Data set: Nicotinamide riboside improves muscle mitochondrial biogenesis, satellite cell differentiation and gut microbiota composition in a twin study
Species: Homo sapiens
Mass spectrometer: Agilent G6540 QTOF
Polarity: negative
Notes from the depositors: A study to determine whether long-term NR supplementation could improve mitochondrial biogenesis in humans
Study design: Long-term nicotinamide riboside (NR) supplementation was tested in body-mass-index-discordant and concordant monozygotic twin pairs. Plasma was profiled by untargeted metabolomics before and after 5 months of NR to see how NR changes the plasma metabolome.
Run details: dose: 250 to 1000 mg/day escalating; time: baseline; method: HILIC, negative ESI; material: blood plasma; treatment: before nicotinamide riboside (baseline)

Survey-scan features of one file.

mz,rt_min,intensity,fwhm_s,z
611.000,1.92,9.1e2,20,-
787.004,1.92,8.5e2,49,-
728.998,1.92,8.5e2,17,-
502.998,1.93,1.1e3,31,-
322.993,1.93,1.1e3,20,-
560.998,1.93,1.0e3,20,-
470.990,1.94,1.2e3,3,-
595.003,1.94,1.0e3,18,-
694.998,1.94,1.0e3,45,-
334.995,1.94,1.0e3,10,-
360.990,1.94,9.9e2,10,-
636.994,1.94,9.8e2,7,-
506.992,1.94,9.1e2,5,-
531.001,1.95,1.2e3,29,-
436.995,1.95,1.1e3,21,-
302.988,1.95,9.9e2,7,-
758.999,1.95,8.5e2,13,-
722.997,1.95,8.4e2,13,-
552.996,1.96,1.1e3,24,-
490.999,1.96,1.0e3,4,-
446.994,1.96,1.0e3,27,-
373.002,1.96,9.9e2,9,-
569.001,1.96,9.7e2,18,-
240.989,1.96,8.6e2,7,-
669.008,1.96,8.5e2,7,-
751.003,1.96,8.4e2,12,-
382.999,1.97,1.1e3,12,-
631.002,1.97,1.0e3,21,-
400.997,1.97,1.0e3,4,-
616.998,1.97,1.0e3,53,-
394.987,1.97,9.6e2,4,-
508.990,1.97,9.6e2,10,-
834.999,1.97,9.0e2,13,-
859.004,1.97,8.5e2,11,-
516.996,1.98,9.5e2,22,-
318.990,1.98,9.5e2,5,-
571.002,1.98,9.4e2,7,-
698.997,1.98,9.2e2,18,-
602.996,1.99,9.7e2,38,-
547.003,1.99,9.7e2,19,-
398.993,1.99,9.3e2,7,-
847.001,1.99,8.5e2,12,-
584.998,2.00,1.2e3,36,-
508.998,2.00,1.0e3,8,-
513.001,2.00,9.8e2,13,-
725.003,2.00,8.9e2,20,-
611.004,2.00,8.8e2,9,-
410.994,2.00,8.7e2,16,-
675.004,2.00,8.5e2,10,-
480.996,2.01,1.1e3,16,-
579.006,2.01,9.7e2,9,-
468.991,2.01,8.9e2,8,-
226.993,2.03,1.2e3,60,-
452.280,2.03,1.2e3,4,-
627.002,2.03,1.1e3,7,-
539.001,2.03,9.9e2,9,-
727.002,2.03,9.2e2,35,-
181.037,2.03,9.1e2,4,-
386.992,2.04,1.1e3,11,-
460.995,2.04,1.1e3,18,-
537.001,2.04,9.5e2,19,-
693.001,2.04,9.3e2,13,-
791.011,2.04,8.4e2,7,-
703.001,2.04,8.4e2,28,-
392.993,2.05,1.2e3,21,-
430.998,2.05,1.2e3,40,-
428.994,2.05,1.0e3,24,-
597.001,2.05,9.6e2,12,-
709.000,2.05,9.4e2,50,-
781.002,2.05,9.4e2,51,-
414.996,2.05,8.4e2,10,-
360.994,2.05,8.4e2,17,-
636.999,2.06,1.3e3,42,1
705.003,2.06,9.5e2,24,-
394.992,2.06,8.3e2,4,-
615.007,2.07,1.3e3,10,-
525.001,2.07,1.1e3,8,-
545.002,2.07,9.7e2,8,-
494.993,2.07,9.2e2,6,-
733.004,2.07,9.0e2,14,-
400.998,2.08,1.2e3,10,-
452.998,2.08,1.1e3,12,-
534.993,2.08,1.1e3,8,-
242.989,2.08,8.9e2,14,-
606.994,2.08,8.8e2,10,-
923.008,2.08,8.6e2,51,-
701.003,2.08,8.6e2,26,-
711.002,2.08,8.4e2,26,-
368.990,2.09,1.1e3,13,-
600.999,2.09,1.1e3,77,-
665.001,2.09,9.9e2,45,-
736.995,2.09,8.5e2,7,-
454.997,2.10,1.1e3,71,-
643.002,2.10,1.1e3,7,-
434.997,2.10,1.0e3,2,-
662.998,2.10,9.5e2,21,-
412.996,2.10,8.9e2,21,-
755.004,2.10,8.7e2,40,-
562.998,2.11,1.1e3,34,-
296.998,2.11,1.0e3,16,-
438.995,2.11,1.0e3,15,-
478.993,2.11,9.6e2,10,-
620.992,2.11,9.6e2,12,-
322.997,2.11,9.6e2,5,-
803.003,2.11,9.0e2,11,-
378.997,2.11,9.0e2,6,-
354.992,2.12,1.1e3,21,-
506.992,2.12,1.0e3,8,-
538.993,2.12,9.4e2,28,-
575.002,2.12,9.1e2,8,-
596.998,2.12,8.7e2,8,1
570.998,2.12,8.6e2,9,-
739.003,2.12,8.4e2,33,-
466.997,2.13,1.3e3,8,-
683.001,2.13,9.9e2,20,-
302.990,2.13,9.6e2,12,-
320.996,2.13,9.5e2,18,-
480.996,2.13,9.0e2,4,-
364.998,2.13,8.8e2,10,-
406.990,2.14,1.1e3,5,-
362.993,2.14,1.0e3,13,-
753.003,2.14,9.2e2,6,-
512.993,2.14,9.1e2,9,-
661.002,2.14,8.9e2,36,-
737.006,2.14,8.8e2,19,-
815.005,2.14,8.3e2,36,-
550.994,2.15,1.1e3,18,-
476.989,2.15,9.7e2,18,-
634.997,2.15,9.1e2,10,-
408.991,2.16,1.3e3,10,-
318.984,2.16,1.2e3,3,-
508.990,2.16,1.2e3,13,-
500.991,2.16,1.1e3,23,-
372.997,2.16,9.3e2,8,-
615.005,2.16,9.0e2,4,-
350.990,2.17,1.3e3,10,-
418.990,2.17,1.1e3,11,-
470.990,2.17,1.1e3,7,-
466.994,2.18,1.3e3,2,-
296.996,2.18,9.7e2,29,-
334.988,2.18,9.6e2,6,-
424.993,2.18,9.5e2,18,-
767.004,2.18,8.4e2,40,-
534.998,2.19,1.0e3,26,-
582.998,2.19,9.7e2,24,-
444.989,2.19,9.3e2,8,-
442.997,2.19,9.2e2,12,-
642.990,2.19,8.7e2,4,-
274.994,2.19,8.4e2,9,-
667.000,2.19,8.3e2,18,-
627.004,2.20,1.2e3,9,-
452.995,2.20,1.2e3,69,-
408.998,2.20,1.1e3,11,-
483.000,2.20,1.1e3,14,-
689.004,2.20,1.0e3,6,-
378.995,2.20,9.8e2,19,-
490.990,2.20,9.4e2,6,-
392.987,2.20,8.6e2,8,-
691.000,2.21,1.0e3,20,-
687.002,2.21,1.0e3,25,-
624.996,2.21,9.3e2,15,-
448.994,2.21,9.3e2,16,-
674.998,2.21,9.0e2,24,-
699.001,2.21,8.7e2,12,-
370.998,2.22,1.0e3,6,-
640.995,2.22,9.1e2,26,-
300.994,2.23,1.2e3,21,-
564.995,2.23,9.8e2,19,-
256.986,2.23,9.0e2,12,-
415.001,2.23,8.9e2,3,-
530.996,2.23,8.7e2,12,-
692.994,2.23,8.6e2,12,-
845.005,2.23,8.5e2,24,-
484.996,2.24,1.3e3,23,-
458.992,2.24,1.2e3,20,-
647.005,2.24,9.9e2,12,-
609.000,2.24,9.7e2,18,-
436.993,2.24,9.3e2,10,-
729.004,2.24,8.8e2,9,-
430.998,2.24,8.6e2,12,-
869.005,2.24,8.6e2,28,-
388.994,2.25,1.2e3,31,-
300.991,2.25,1.2e3,7,-
612.994,2.25,1.1e3,8,-
881.007,2.25,8.9e2,12,-
230.987,2.26,1.2e3,9,-
540.996,2.26,1.1e3,44,-
336.989,2.26,1.1e3,41,-
508.997,2.26,1.1e3,11,-
352.999,2.26,8.4e2,6,-
551.000,2.27,1.1e3,10,-
919.018,2.27,1.1e3,9,-
696.992,2.27,9.4e2,6,-
256.989,2.27,9.0e2,9,-
563.007,2.27,8.7e2,7,-
456.994,2.28,1.1e3,51,-
610.996,2.28,1.1e3,7,-
588.999,2.28,8.4e2,9,-
560.995,2.29,9.3e2,8,-
598.996,2.29,8.8e2,3,-
